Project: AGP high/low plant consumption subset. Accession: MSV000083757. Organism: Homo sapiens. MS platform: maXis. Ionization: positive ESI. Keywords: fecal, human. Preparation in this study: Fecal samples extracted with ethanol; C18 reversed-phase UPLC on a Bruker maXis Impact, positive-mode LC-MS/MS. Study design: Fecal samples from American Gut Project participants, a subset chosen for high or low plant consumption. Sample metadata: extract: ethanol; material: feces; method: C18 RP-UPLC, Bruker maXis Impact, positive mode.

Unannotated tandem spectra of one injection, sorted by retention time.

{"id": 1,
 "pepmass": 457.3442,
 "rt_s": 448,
 "ions": [[457.3416,100.0],[438.4356,20.1],[439.4337,9.9],[454.3605,5.7],[384.3489,4.2],[395.3550,4.2],[81.0686,4.1],[151.0767,4.0],[158.0940,4.0],[206.1299,3.9],[135.1211,3.8],[139.0649,3.7],[268.2207,3.7],[196.1145,3.6],[438.3561,3.6],[154.0516,3.5],[202.1637,3.5],[346.1664,3.5]]}

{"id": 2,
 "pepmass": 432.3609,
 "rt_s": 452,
 "ions": [[98.9845,100.0],[191.1067,23.8],[116.9949,10.5],[432.3603,9.2],[164.0835,8.3],[152.0825,3.4],[189.0915,2.8],[430.3759,2.8],[192.1113,2.5],[414.3491,2.2],[151.0755,2.1]]}

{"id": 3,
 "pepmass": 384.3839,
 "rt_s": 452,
 "ions": [[384.3814,100.0],[366.3656,10.1],[367.3602,8.7],[79.0535,6.8],[85.1027,6.8],[145.1061,6.5],[81.0693,5.9],[112.0449,5.4],[113.1308,5.4],[130.0654,5.3],[288.2482,5.0],[382.3397,5.0],[211.1471,4.8],[97.1015,4.4],[328.3192,4.4],[95.0868,4.2],[382.2023,4.2],[323.3376,4.1]]}

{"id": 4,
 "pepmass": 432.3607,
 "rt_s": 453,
 "ions": [[98.9845,100.0],[191.1062,31.5],[432.3607,11.3],[116.9945,10.4],[164.0835,9.2],[189.0913,3.9],[192.1102,3.7],[430.3775,3.4],[152.0833,3.2],[414.3496,3.0],[151.0765,2.1]]}

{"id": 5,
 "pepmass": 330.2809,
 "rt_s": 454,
 "ions": [[330.2795,100.0],[314.2450,21.7],[315.2513,16.4],[299.2224,9.6],[298.2178,7.8],[103.0556,6.2],[201.1702,5.9],[157.0984,4.6],[230.1481,4.3],[239.2415,3.9],[124.0846,3.2],[327.2513,2.0]]}

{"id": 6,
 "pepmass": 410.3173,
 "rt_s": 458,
 "ions": [[410.3173,100.0],[151.0749,72.9],[191.1052,35.5],[189.0911,23.1],[109.1017,12.2],[150.0674,11.7],[206.1293,10.2],[95.0868,9.8],[137.1308,8.5],[147.1182,8.3],[203.1059,8.3],[121.1026,7.8],[218.1320,7.8],[273.1843,7.6],[190.0947,7.3],[175.0747,7.3],[152.0793,7.0],[229.1212,6.8]]}

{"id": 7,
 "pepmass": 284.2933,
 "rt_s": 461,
 "ions": [[284.2957,100.0],[89.0601,26.0],[262.7196,13.7],[82.0740,12.3]]}

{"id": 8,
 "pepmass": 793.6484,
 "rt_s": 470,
 "ions": [[793.6542,100.0],[312.2980,3.9],[311.2908,2.7],[310.2818,1.9],[791.5656,1.6],[309.2776,1.4],[98.9830,1.2],[509.3807,1.2],[313.3059,1.0],[175.1353,1.0],[415.2393,0.9],[790.6849,0.8],[357.3147,0.8],[467.3260,0.8],[147.1130,0.8],[186.1296,0.8],[263.2469,0.8],[512.3809,0.7]]}

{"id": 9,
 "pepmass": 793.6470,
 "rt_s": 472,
 "ions": [[793.6530,100.0],[312.2967,4.2],[311.2961,4.0],[309.2827,1.8],[98.9851,1.7],[109.1033,1.6],[791.5434,1.4],[175.1356,1.4],[313.2958,1.2],[663.5650,0.9],[337.2483,0.9],[685.4468,0.9],[789.7227,0.8],[168.0901,0.8],[789.5073,0.7],[135.1241,0.7],[168.0698,0.6],[390.2199,0.6]]}

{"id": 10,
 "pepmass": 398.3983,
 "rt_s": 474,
 "ions": [[398.3966,100.0],[381.3694,19.4],[137.0607,9.0],[157.1001,7.9],[380.3831,7.0],[109.1020,6.9],[135.0783,5.9],[135.1208,5.9],[199.0868,5.9],[396.3318,5.9],[163.1150,5.5],[84.0860,5.1],[122.1072,4.9],[99.1151,4.6],[91.0574,4.5],[218.1659,4.5],[282.3149,4.4],[292.3041,4.4]]}

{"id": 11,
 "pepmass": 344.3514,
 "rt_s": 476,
 "ions": [[344.3524,100.0],[275.2326,17.1],[243.2088,14.3],[215.1446,12.5],[213.1601,10.7],[342.3676,10.7],[85.1023,10.0],[89.0587,10.0],[117.0567,10.0],[169.0998,10.0],[257.2293,8.9],[271.1461,8.9],[123.0815,8.6],[92.0713,8.2],[285.2589,8.2],[161.0929,7.5],[342.3296,6.8],[105.0314,3.9]]}

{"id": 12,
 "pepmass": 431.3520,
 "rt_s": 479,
 "ions": [[98.9845,100.0],[165.0909,10.1],[116.9950,10.0],[429.3732,9.2],[431.3516,7.8],[167.0718,4.2],[80.9759,2.6],[205.1221,2.5]]}

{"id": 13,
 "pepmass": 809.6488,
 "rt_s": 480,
 "ions": [[809.6479,100.0],[395.3869,6.7],[283.2637,4.9],[312.2997,4.8],[284.2719,3.7],[311.2961,3.5],[396.3924,1.4],[309.2798,1.3],[805.7013,1.3],[98.9848,1.2],[233.1759,1.2],[214.1562,1.1],[334.1552,1.1],[97.1024,0.9],[311.2408,0.9],[108.0851,0.8],[95.0898,0.8],[371.3323,0.7]]}

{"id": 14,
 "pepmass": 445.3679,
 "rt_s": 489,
 "ions": [[139.0758,100.0],[307.2988,71.4],[445.3653,60.6],[83.0859,58.1],[95.0863,47.1],[97.1019,44.0],[193.0864,38.2],[427.3557,31.1],[109.1013,30.8],[85.1024,28.8],[81.0717,27.9],[165.0913,26.3],[151.0748,26.2],[111.1177,22.9],[179.0720,21.5],[163.1476,20.1],[98.9849,19.9],[149.1338,18.3]]}

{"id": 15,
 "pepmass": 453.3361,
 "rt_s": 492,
 "ions": [[187.0377,100.0],[453.3352,98.7],[205.0486,12.2],[98.9837,11.5],[451.4032,5.2],[188.0392,3.0],[450.3866,2.4],[173.1267,2.3],[234.2437,2.2],[413.3643,2.1],[111.1174,2.0]]}

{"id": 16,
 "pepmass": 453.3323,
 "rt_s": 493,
 "ions": [[187.0370,100.0],[453.3325,81.6],[98.9858,27.2],[188.0402,12.6],[116.9948,11.6],[228.0711,6.4],[451.4021,6.0],[436.3963,4.9],[83.0858,4.7],[100.9944,4.4],[206.0553,3.8],[195.0674,3.6],[339.2525,3.6],[81.0716,3.5],[169.9868,3.5],[311.2939,3.5],[346.0395,3.4],[97.0970,3.2]]}

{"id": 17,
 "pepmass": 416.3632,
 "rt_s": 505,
 "ions": [[151.0751,100.0],[416.3646,87.6],[177.0917,13.2],[191.1073,11.0],[150.0679,8.3],[123.0796,7.9],[205.1200,6.3],[414.3037,6.2],[152.0797,4.1],[165.0931,4.1],[95.0855,3.8],[176.0832,3.0],[187.1117,3.0],[414.3803,2.7],[89.0603,2.5],[215.1824,2.5],[179.1045,2.4],[387.3224,2.4]]}

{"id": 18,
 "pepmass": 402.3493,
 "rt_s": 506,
 "ions": [[402.3493,100.0],[137.0595,38.9],[177.0918,18.2],[138.0667,11.8],[121.0647,6.2],[136.0510,5.1],[163.0755,3.9],[150.0663,3.8],[178.0961,3.8],[149.0570,2.9],[123.0431,2.3],[149.0987,2.0],[108.0578,2.0],[192.1153,1.9],[400.3602,1.7],[79.0549,1.7],[83.0854,1.5],[191.1109,1.4]]}

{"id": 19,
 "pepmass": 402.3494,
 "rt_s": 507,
 "ions": [[402.3492,100.0],[137.0597,21.0],[177.0912,16.5],[138.0668,7.0],[136.0516,5.3],[150.0688,2.5],[178.0947,2.4],[163.0741,2.1],[191.1058,1.8],[121.0656,1.8],[149.0972,1.5],[108.0573,1.5],[123.0439,1.5],[151.0739,1.3],[109.0655,1.0],[149.0615,0.8],[139.0706,0.7],[135.0797,0.7]]}

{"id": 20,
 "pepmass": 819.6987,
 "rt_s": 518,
 "ions": [[385.3462,100.0],[98.9842,54.5],[386.3495,30.9],[435.3602,22.7],[267.1726,15.6],[283.2614,6.8],[436.3667,5.7],[97.0644,5.5],[109.0652,5.3],[116.9944,5.1],[387.3582,2.6],[268.1777,2.5],[311.2953,2.5]]}

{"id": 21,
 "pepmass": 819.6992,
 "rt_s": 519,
 "ions": [[385.3466,100.0],[98.9845,57.8],[386.3495,29.7],[435.3593,21.4],[267.1711,15.7],[109.0647,12.1],[97.0647,11.6],[436.3650,5.3],[116.9946,5.0],[387.3532,3.6],[161.1349,2.0]]}

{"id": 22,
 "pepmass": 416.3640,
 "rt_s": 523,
 "ions": [[151.0755,100.0],[416.3640,94.6],[150.0681,13.3],[191.1060,10.6],[122.0722,9.4],[152.0808,9.1],[177.0907,6.5],[123.0803,5.7],[205.1245,4.5],[95.0844,3.8],[135.0795,2.5],[149.0971,2.4],[164.0816,2.2],[107.0489,2.1],[138.0663,2.1],[121.0644,2.0],[165.0870,2.0]]}

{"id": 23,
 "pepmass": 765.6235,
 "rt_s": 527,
 "ions": [[765.6213,100.0],[283.2638,2.1],[311.2975,1.5],[284.2634,1.4],[312.2981,1.3],[481.3528,0.8],[762.6097,0.7],[637.4729,0.7],[131.0858,0.7]]}

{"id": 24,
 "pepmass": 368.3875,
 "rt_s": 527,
 "ions": [[368.3901,100.0],[366.3472,13.2],[116.1079,5.3],[215.1840,4.9],[282.3169,4.1],[121.1023,4.0],[296.3377,3.7],[130.1243,3.4],[88.0767,3.3],[149.1317,2.9],[85.1005,2.7],[297.3267,2.3]]}

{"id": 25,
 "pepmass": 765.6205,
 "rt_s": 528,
 "ions": [[765.6227,100.0],[283.2592,2.5],[312.2991,2.1],[311.2917,1.5],[109.1019,0.7],[509.3867,0.7],[482.3477,0.6],[137.1314,0.5],[762.6769,0.5]]}

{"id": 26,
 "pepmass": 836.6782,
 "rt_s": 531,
 "ions": [[283.2638,100.0],[255.2325,97.5],[836.6815,65.9],[311.2939,41.0],[227.1995,34.4],[284.2677,25.6],[256.2376,15.0],[399.3625,13.1],[98.9833,6.5],[400.3628,5.4],[267.1727,4.1],[312.2949,3.9],[117.0933,3.6],[387.3172,3.1],[834.6237,2.9],[257.2325,2.8],[435.3577,2.7],[585.4099,2.4]]}

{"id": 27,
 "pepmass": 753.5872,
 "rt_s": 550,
 "ions": [[753.5865,100.0],[750.6255,18.9],[749.6304,15.7],[751.6486,5.1],[227.2022,2.2],[750.5264,2.0],[312.2947,1.8],[257.1922,1.8],[163.0317,1.6],[164.0514,1.6],[413.3877,1.6],[751.5383,1.6],[248.1035,1.4],[104.1039,1.3],[169.0887,1.3],[255.2307,1.3],[500.2978,1.3],[648.2849,1.3]]}

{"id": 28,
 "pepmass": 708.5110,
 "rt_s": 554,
 "ions": [[663.4539,100.0],[495.2654,59.2],[664.4588,44.1],[327.0786,32.1],[439.2032,28.1],[607.3887,22.5],[383.1402,13.0],[251.0458,12.5],[496.2713,11.8],[551.3265,10.6],[708.5056,9.6],[608.3962,8.1],[384.1478,7.8],[328.0801,7.3],[440.2076,6.0],[497.2787,5.6],[665.4542,5.1],[552.3291,4.6]]}

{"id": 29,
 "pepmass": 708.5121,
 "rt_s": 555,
 "ions": [[663.4517,100.0],[495.2687,80.0],[439.2012,45.2],[664.4529,36.0],[383.1426,21.3],[327.0769,20.1],[496.2675,20.0],[708.5145,17.9],[607.3907,17.1],[551.3400,16.0],[251.0477,13.0],[440.2072,11.6],[665.4638,8.1],[363.1760,7.9],[283.2728,7.5],[108.0856,7.3],[608.3950,7.3],[384.1466,7.1]]}

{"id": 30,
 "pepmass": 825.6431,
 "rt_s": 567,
 "ions": [[825.6420,100.0],[283.2647,3.4],[284.2671,2.1],[821.6850,2.0],[822.7075,0.8],[823.6962,0.6],[311.2926,0.6]]}
